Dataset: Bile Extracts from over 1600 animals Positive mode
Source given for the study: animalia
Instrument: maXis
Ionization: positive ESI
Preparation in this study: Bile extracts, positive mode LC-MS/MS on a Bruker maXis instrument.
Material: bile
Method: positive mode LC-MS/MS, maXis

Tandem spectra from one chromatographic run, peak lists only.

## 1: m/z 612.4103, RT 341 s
383.3297  100
365.3169  91
381.3067  87
161.1319  61
384.3330  44
175.1472  44
213.1637  44
382.3142  38
255.2152  33
201.1654  32
135.1149  31
399.3200  30
145.0999  30
159.1163  29
133.0990  28
253.1937  28
109.0995  25
147.1152  25
215.1826  24
281.2256  24
187.1462  23
297.2560  22
199.1482  22
127.1110  21
177.1642  20
364.3115  18
363.3001  18
149.1333  18

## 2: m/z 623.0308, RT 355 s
540.0049  100
623.0329  97
477.9868  37
558.0082  26
393.9707  22
475.9951  20
455.9832  19
184.0706  14
331.9512  14
413.9782  13
351.9609  12
415.9717  12
541.0081  11
395.9674  8
125.9895  6
539.8987  6
457.9841  6
168.0021  6
309.9555  5
287.9445  5
391.9766  5
352.9496  5
248.9667  5
333.9479  5
291.9421  5
289.9447  4
476.9929  4
478.9785  4

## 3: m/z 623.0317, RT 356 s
540.0045  100
623.0313  94
477.9872  36
558.0147  35
393.9673  23
475.9968  22
455.9827  18
413.9774  17
415.9687  16
541.0065  13
539.9174  11
331.9494  10
351.9558  10
184.0718  8
478.9901  8
559.0181  8
457.9846  7
373.9654  7
289.9458  7
333.9495  7
391.9681  6
287.9467  6
329.9635  6
291.9301  5
204.9771  5
353.9577  5
475.9279  5
269.9249  5

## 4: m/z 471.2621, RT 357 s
327.2528  100
235.2032  41
217.1941  35
95.0840  26
109.0989  22
153.1254  20
135.1146  19
161.1306  17
253.2108  17
328.2426  15
121.0995  14
309.2365  13
151.1449  12
266.2768  10
123.1147  9
137.1315  9
341.2603  9
147.1163  9
235.1707  9
162.1355  8
218.1982  8
133.1001  8
165.1263  8
237.2232  7
255.2291  7
139.1085  6
175.1444  6
217.1558  6

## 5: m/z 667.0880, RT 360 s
622.0225  100
623.0363  12
184.0710  10
621.9181  7
558.0182  7
540.0070  6
415.9706  5
145.0625  4
178.0419  4
455.2914  4
289.9156  4
456.3099  3
563.2350  3
571.3074  3
621.8395  3
226.0988  3
482.2763  3
624.0272  3
277.0821  3

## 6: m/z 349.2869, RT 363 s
252.1862  100
237.1609  94
251.1796  47
253.1919  32
199.1451  24
225.1627  22
238.1705  19
213.1664  15
157.0993  15
211.1469  11
145.1041  11
159.1157  10
195.1112  10
143.0830  9
236.1443  8
210.1420  8
183.1129  7
107.0824  7
293.2299  7
184.1165  6
184.0378  6
147.1148  6
197.1245  6
171.1160  6
155.0847  6
269.2063  6
293.2132  5
223.1407  5

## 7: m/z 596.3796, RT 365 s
349.2866  100
252.1869  78
367.2994  52
251.1763  49
184.0750  31
253.1942  31
350.2941  22
223.1493  21
187.1442  20
159.1123  20
349.2387  18
157.1025  15
254.1925  15
237.1626  14
145.1029  14
351.3046  14
213.1591  12
95.0810  12
97.1014  12
385.3136  12
368.3028  11
201.1623  11
135.1191  10
271.2036  9
161.1292  9
199.1406  9
269.2141  9
146.1086  8

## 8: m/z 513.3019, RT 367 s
337.2692  100
184.0717  38
513.3009  37
338.2711  15
231.0392  7
199.0153  6
185.0742  5
327.2845  5
104.1039  4
109.1009  4
337.1884  3
339.2730  3
95.0866  2
124.9989  2
142.9359  2
162.9962  2
105.1053  2
155.0114  2
98.9837  2
511.3618  2
185.0260  2
186.0791  2
211.1482  1
399.3173  1
449.2366  1
340.2765  1
253.1925  1
328.3046  1

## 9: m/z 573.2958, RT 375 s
251.0636  100
238.0520  62
300.0378  46
184.0719  24
270.0470  21
233.0500  20
491.3405  16
220.0463  15
252.0673  15
301.0347  12
372.2194  9
492.3396  9
399.2976  8
282.0265  8
104.1077  6
283.0379  6
370.2166  6
135.1158  5
290.2665  5
131.0893  5
302.0367  5
370.1868  5
473.2844  5
399.2508  5
146.9810  5
121.0967  5
389.3177  5
473.3221  5

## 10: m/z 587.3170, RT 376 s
411.2864  100
412.2889  27
587.3210  14
411.1967  6
413.2982  4
585.2979  4
509.2072  4
510.1887  3
164.9151  3
505.2115  3
133.0959  2
159.1153  2
485.1964  2
197.0799  2
363.2844  2
158.9832  2
104.1053  2
134.9926  2
211.1542  2
108.0434  2
471.2778  2
215.1749  2
255.1078  2
491.3250  2
140.0640  2
179.0697  2
510.2238  2
173.1380  2

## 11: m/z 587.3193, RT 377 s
411.2864  100
412.2827  22
199.0191  7
509.2128  6
585.3033  6
173.0466  5
558.0247  3
354.2168  3
250.0506  3
414.3191  3
505.2261  3
409.3360  2
105.0684  2
148.9339  2
525.2662  2
461.1402  2

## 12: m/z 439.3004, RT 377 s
439.2968  100
329.2657  47
311.2461  34
219.2065  24
184.0743  17
237.2119  16
97.1035  15
163.1458  14
255.2313  9
266.2839  8
135.1142  7
177.1620  7
329.1881  6
124.9953  6
111.1100  6
125.0992  6
259.1194  6
126.0098  6
203.1363  5
213.1350  5
95.0842  5
109.0866  5
312.2658  5
126.0640  5
329.2168  5

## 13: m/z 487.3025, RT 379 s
487.2965  100
142.9395  18
184.0748  10
485.2157  10
485.1893  7
147.9931  7
341.2580  6
318.3181  5
113.0314  4
445.2748  4
484.3243  4
365.2915  4
135.0029  3
177.0966  3
373.3153  3
142.8838  3
149.1198  3
144.9405  3
158.0823  3
185.0807  3

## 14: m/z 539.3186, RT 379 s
363.2836  100
184.0737  50
364.2861  29
539.3225  28
199.0219  12
131.0464  12
104.1051  10
361.2778  8
365.2716  7
313.2722  7
441.3279  6
185.0607  5
156.9940  5
195.0377  5
108.0404  5
154.9886  5
363.1227  5
365.3156  4
134.0806  4
200.9483  4
458.3351  4
364.2026  4
159.1024  4
459.3484  4
280.9040  4
155.0091  4
166.0150  4
477.2105  4

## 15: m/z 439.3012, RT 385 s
439.3008  100
169.0964  8
205.1565  5
135.1141  4
105.0719  4
437.1739  4
159.1203  4
163.1114  3
329.2667  3
150.1211  3
206.1604  3
97.1001  3
245.1608  3
267.2809  3
129.0901  3
160.1165  3
203.1075  3
149.0974  3
209.0992  3
120.0903  3
176.1518  3
184.0676  3
371.2446  3
121.1035  3
187.1374  3
286.0899  3
437.2082  3

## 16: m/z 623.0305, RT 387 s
623.0319  100
540.0045  86
477.9868  41
558.0153  28
393.9697  24
475.9939  23
455.9890  18
413.9789  17
415.9704  15
541.0110  13
331.9516  11
351.9581  8
416.9579  8
184.0726  7
165.0885  7
373.9622  7
289.9398  7
478.9955  6
290.9264  6
353.9463  6
125.9897  5
269.9377  5
457.9865  5
602.0216  5
333.9428  4
477.0019  4
291.9338  4
329.9531  4

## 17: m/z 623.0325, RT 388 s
540.0057  100
623.0287  83
165.0906  64
477.9886  42
558.0143  35
475.9948  25
455.9899  19
393.9708  19
331.9518  16
205.1209  14
413.9732  14
415.9623  12
541.0028  11
445.3644  9
203.1044  9
166.0950  9
141.0167  8
457.9780  7
191.1069  7
289.9450  7
395.9695  6
478.9900  6
290.9263  6
539.8826  6
177.0910  6
427.3464  6
373.9624  5
309.9465  5

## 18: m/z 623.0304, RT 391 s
540.0044  100
623.0320  89
477.9871  41
558.0126  31
393.9680  24
475.9949  23
455.9837  21
165.0877  17
415.9649  15
289.9377  15
413.9781  14
331.9500  12
541.0117  12
457.9919  9
395.9612  8
351.9545  8
269.9363  8
287.9490  7
377.3224  6
290.9303  6
353.9564  6
245.9415  5
333.9471  5
493.9984  5
559.0135  5
329.9609  5
141.0153  4
373.9635  4

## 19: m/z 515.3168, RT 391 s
339.2823  100
515.3124  41
512.2339  26
340.2820  26
513.2229  13
142.9370  7
513.3220  6
145.0986  5
199.0237  5
309.2161  5
175.0920  5
513.3592  5
289.1890  4
144.9315  4
337.2684  3
341.2745  3
134.9976  3
170.0764  3
184.0737  3
193.0419  3
205.1568  3
464.3010  3

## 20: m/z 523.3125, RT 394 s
184.0738  100
341.3006  63
339.2864  50
320.3313  19
339.2394  16
104.1020  15
224.0365  13
173.0220  12
168.0054  10
111.1125  10
155.0047  9
354.2960  9
124.9979  8
321.3068  7
97.0984  6
260.0562  6
175.1125  5
185.0847  4
441.2273  4
267.2556  4
106.0474  4
98.9829  4
107.0830  4
153.1269  4
444.3766  4

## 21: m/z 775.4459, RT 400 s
399.2155  100
313.1793  41
159.0077  37
400.2210  21
314.1808  9
401.2145  8
263.1970  7
184.0767  3
160.0064  2
315.1748  2
402.2193  1

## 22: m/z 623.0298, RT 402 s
540.0050  100
623.0341  74
477.9871  31
558.0126  31
475.9936  22
393.9668  21
415.9739  15
455.9825  15
331.9512  13
413.9755  12
541.0034  12
351.9620  9
289.9432  8
290.9232  6
291.9390  6
287.9372  6
479.0034  6
373.9658  5
457.9885  5
563.3091  5
495.9964  4
353.9581  4
292.9278  4
478.9669  4
395.9651  4
311.9378  4
247.9303  4
602.0402  4

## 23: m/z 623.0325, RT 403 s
540.0040  100
623.0286  83
477.9875  40
558.0161  38
393.9706  25
475.9951  22
413.9790  19
455.9916  18
351.9601  14
541.0077  14
331.9513  13
415.9659  12
289.9417  12
457.9874  8
391.9608  8
287.9399  8
125.9892  6
411.9667  6
478.9753  6
373.9581  6
563.3104  5
291.9396  5
353.9524  5
167.9980  5
416.9636  5
248.9754  5
395.9695  4
393.8922  4

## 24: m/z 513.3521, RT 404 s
513.3580  100
511.2243  25
498.3678  20
140.0674  16
337.2713  16
497.3550  15
142.9282  14
471.2778  14
497.2785  12
313.1826  12
178.9692  12
163.0042  11
391.2542  11
453.2868  11
410.2109  11
159.0989  11
339.2995  11
471.3637  11

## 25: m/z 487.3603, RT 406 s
487.3570  100
138.0549  9
95.0875  7
184.0740  7
123.1137  6
358.2313  6
152.0686  5
150.1288  4
163.1153  4
135.1131  4
149.0870  4
139.0852  3
128.9508  3
151.0647  3
360.2465  3
187.1311  3
262.1740  3
275.2152  3
292.0196  3
151.1134  3
359.2347  3

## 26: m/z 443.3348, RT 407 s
443.3348  100
441.2956  22
184.0689  8
165.0921  4
426.2181  3
140.0676  3
300.2801  3
133.1020  2
163.1468  2
199.0717  2
192.1438  2
161.1364  2
426.1955  2

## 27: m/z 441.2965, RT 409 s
184.0678  100
140.0653  96
439.3044  79
439.2554  64
105.0677  49
317.6754  48
288.2364  47
165.0914  41
163.0624  38
185.1298  36
267.1715  33

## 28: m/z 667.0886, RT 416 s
622.0311  100
347.1967  16
623.0415  16
540.0059  12
184.0719  11
357.2307  9
283.0115  8
233.0424  8
621.8842  7
622.9835  7
587.2700  7
111.1052  7
353.2680  6
663.4571  6
192.1879  6
471.2632  6
337.2554  6
279.0036  5
347.1414  5
175.0130  5
259.1008  5
381.3022  5
605.1590  5

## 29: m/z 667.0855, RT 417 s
622.0234  100
621.9072  19
540.0043  15
337.2751  14
351.2341  12
623.0320  10
357.2125  9
355.2306  9
184.0773  8
353.2663  8
354.2734  7
624.0255  6
664.4680  6
195.1071  6
179.9955  6
344.0051  6
210.1374  5
357.1758  5
347.1751  5
369.2134  5
588.2897  5
124.9940  5
350.2387  5
354.1664  5
200.9547  5
191.0647  5

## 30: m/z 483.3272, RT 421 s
199.0202  100
162.9978  11
180.9923  10
181.0086  10
200.0244  8
217.0348  5
104.1112  5
159.0236  4
201.0275  4
157.0118  4
177.0363  3
147.0791  3
141.0120  3
158.9314  3

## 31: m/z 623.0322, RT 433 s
623.0310  100
540.0044  79
477.9873  47
558.0161  33
475.9922  29
393.9696  28
413.9837  18
455.9883  18
289.9426  14
415.9741  14
541.0081  11
331.9516  11
351.9561  10
353.9512  9
373.9617  9
478.9794  8
292.9259  8
391.9757  7
125.9909  7
267.9396  7
559.0197  7
329.9586  6
290.9231  6
349.2002  5
457.9807  5
291.9360  5
206.9743  4
557.8909  4

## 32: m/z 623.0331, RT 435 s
623.0300  100
540.0067  97
477.9879  29
393.9709  29
558.0153  26
475.9941  20
415.9679  17
413.9712  17
455.9885  16
541.0074  13
331.9549  12
351.9527  9
353.9523  8
269.9334  8
457.9776  7
333.9478  6
289.9507  6
291.9369  6
373.9600  6
329.9626  5
349.2065  5
395.9608  5
478.9675  5
394.9774  4
311.9454  4
308.9360  4
349.9571  4
292.9186  4

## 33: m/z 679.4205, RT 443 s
679.4169  100
184.0722  42
622.4214  11
498.4279  8
146.9841  8
200.9495  6
499.4089  5
185.0752  5
324.1909  4
351.2859  3
677.3895  3
349.2055  3
215.1110  3
120.9887  3
184.0388  3
677.5609  3
270.9779  2
105.0983  2
142.9392  2
623.4048  2

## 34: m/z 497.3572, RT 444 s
497.3590  100
479.3486  16
184.0706  10
358.2392  10
185.0816  4
152.0662  4
226.9580  4
231.0275  4
231.0493  3
106.0735  3
135.1129  3
173.1304  3
158.9707  3
330.2610  3
104.1048  3
480.3483  3
482.3987  3
109.1042  2
292.1093  2
160.1286  2
232.0406  2
149.1042  2
135.0739  2
242.2073  2
314.2849  2
216.1236  2

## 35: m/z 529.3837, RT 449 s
529.3831  100
527.3736  23
527.2791  3
184.0764  3
446.2772  2
204.1129  1
201.1116  1
463.3546  1
461.2595  1
331.1976  1
209.1091  1
341.3041  1

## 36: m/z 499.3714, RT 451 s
499.3730  100
481.3495  32
365.3078  19
158.9619  11
497.3416  11
184.0708  11
137.0467  5
171.1128  5
222.1888  5
482.3666  5

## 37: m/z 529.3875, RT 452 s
529.3834  100
527.3723  26
460.2581  8
207.0663  7
397.3091  7
184.0695  6
301.1347  5
439.3211  5
527.2892  5

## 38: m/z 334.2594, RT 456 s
184.0733  100
185.0715  15
274.2566  14
274.2292  13
228.2347  7
257.2320  6
125.0025  6
275.2631  5
275.2428  4
98.9788  4
193.1911  4
132.0870  4
179.1758  4
182.0764  4
186.0765  4
120.0859  4

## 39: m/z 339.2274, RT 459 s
184.0728  100
124.9969  14
262.2523  13
185.0744  7
263.2669  4
228.2327  4
119.0866  3
205.1938  3
262.2120  2
95.0887  2
104.1046  2
157.1080  2
264.2715  2

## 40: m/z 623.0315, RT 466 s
623.0317  100
540.0040  100
477.9893  45
558.0226  30
475.9939  25
455.9873  24
413.9745  21
393.9650  17
415.9723  16
331.9523  15
541.0085  13
351.9640  10
287.9444  10
289.9352  10
291.9368  7
457.9828  7
559.0112  6
353.9583  6
373.9652  6
395.9618  5
309.9582  5
290.9264  5
269.9398  5
349.9352  5
204.9726  5
416.9698  5
329.9557  5
478.9704  4

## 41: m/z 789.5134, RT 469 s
184.0727  100
538.4545  47
662.4509  26
721.5280  26
539.4526  14
722.5285  14
185.0758  12
663.4537  9
721.4445  8
146.9787  5
200.9470  4
664.4465  4
662.3534  4
723.5292  4
226.9534  4
663.3478  3
540.4387  3
539.3954  2
516.4839  2
539.3502  2
244.9856  2
538.3325  2
164.9935  2
346.3251  2
461.1978  2
514.4359  2
167.9721  2

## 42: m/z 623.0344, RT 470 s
623.0345  100
540.0060  87
558.0156  30
477.9885  30
475.9929  26
393.9643  18
455.9849  17
351.9652  14
415.9680  12
413.9734  12
541.0064  10
289.9446  9
331.9409  9
477.9175  8
457.9861  7
204.9750  6
291.9396  6
245.9438  6
353.9612  6
287.9467  6
416.9547  6
311.9383  6
329.9579  5
352.9474  5
267.9398  5
125.9893  5
333.9395  5
184.0702  5

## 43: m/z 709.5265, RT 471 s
526.4573  100
184.0726  93
650.4492  57
527.4632  37
146.9810  31
709.5294  21
651.4551  20
538.4599  12
527.4077  10
528.4666  9
524.4464  9
652.4585  6
486.4683  6
651.4018  5
525.4363  4
539.4592  4
514.4641  4
663.4522  4
504.4903  4
662.4459  4
638.4682  4
648.4438  3
185.0704  3
652.4031  3
650.3295  3
164.9892  3
125.0025  2
527.3171  2

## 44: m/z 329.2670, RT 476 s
184.0724  100
264.2672  64
265.2683  13
124.9982  10
185.0777  7
228.2371  7
119.0874  6
215.0762  3
189.1305  3
201.1593  3
233.0327  3

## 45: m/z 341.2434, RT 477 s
184.0724  100
264.2667  28
265.2687  18
124.9957  13
119.0868  12
133.0995  11
145.1022  11
185.0779  10
159.1133  7
186.0778  7
187.1501  6
262.2553  6
161.1334  6
107.0808  6
117.0637  6
129.0696  5
173.1385  5
199.1397  5
121.1012  5
233.1453  5
215.1726  5
269.1808  4
269.2110  4
229.1623  4
143.0811  4
148.1208  4
157.1009  4
163.0962  3

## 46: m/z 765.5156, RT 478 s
514.4603  100
638.4509  92
697.5196  60
184.0718  43
515.4534  38
639.4506  35
146.9782  24
698.5308  19
526.4557  10
698.4770  10
650.4395  9
527.4638  7
697.3837  7
185.0800  7
589.4676  7
709.5235  6
516.4730  5
474.4851  4
135.1106  4
651.4525  4
270.9816  4
107.0786  4
141.0171  4
640.4335  4
294.8930  4
647.3844  4
368.8965  4
158.9607  3

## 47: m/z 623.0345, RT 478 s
623.0380  100
540.0009  99
477.9868  44
558.0181  35
393.9723  22
455.9862  21
475.9961  19
413.9708  19
333.9505  12
478.9915  11
353.9521  11
289.9400  10
415.9725  10
541.0084  9
457.9761  9
245.9379  9
351.9409  9
539.9119  8
331.9469  8
559.0255  7
254.9247  7
332.9490  7
354.9490  7
395.9541  6
494.0028  6
496.0025  6
274.9325  6
414.9538  6

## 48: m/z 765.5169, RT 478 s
514.4627  100
638.4517  90
184.0720  47
697.5107  43
639.4502  31
146.9778  31
515.4553  26
698.5235  22
526.4644  21
650.4467  14
640.4708  12
698.4611  12
699.5209  9
516.4639  9
697.4003  9
709.4920  8
184.0378  8
638.3127  7
121.0727  6
109.0912  6
492.4793  5
685.5524  5
709.5397  5
270.9821  5
352.0952  5
226.9524  5
651.4408  5

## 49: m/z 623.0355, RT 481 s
540.0080  100
558.0154  37
477.9903  33
475.9896  30
393.9715  27
413.9701  24
455.9915  23
331.9514  20
478.9698  14
540.9974  13
395.9662  12
415.9674  11
457.9760  10
309.9441  9
289.9398  8
292.9234  8
455.9558  7
290.9254  6
353.9547  6
349.9495  6
393.9284  6
287.9475  6
496.0060  6
351.9330  6
289.9998  6
291.9294  6
394.9576  5
391.9751  5

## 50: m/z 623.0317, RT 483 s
540.0068  100
623.0367  97
477.9911  48
558.0170  35
475.9901  25
455.9818  21
393.9781  20
331.9543  19
415.9669  17
541.0031  13
413.9752  12
351.9618  10
539.8894  9
290.9309  9
559.0206  9
204.9743  8
391.9782  8
311.9516  7
457.9846  7
269.9329  7
289.9510  7
333.9472  6
247.9391  6
291.9278  6
125.9879  6
245.9359  6
373.9611  6
557.9424  6

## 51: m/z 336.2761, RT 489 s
184.0721  100
264.2660  45
278.2844  13
185.0790  7
124.9961  7
265.2691  6
242.2478  4
104.1056  3
177.1562  3
334.2642  3
95.0706  2
266.2889  2
97.1041  2
96.0816  2
121.1008  2
279.2797  2
135.1096  2
208.2034  2
303.2636  2
266.1844  2
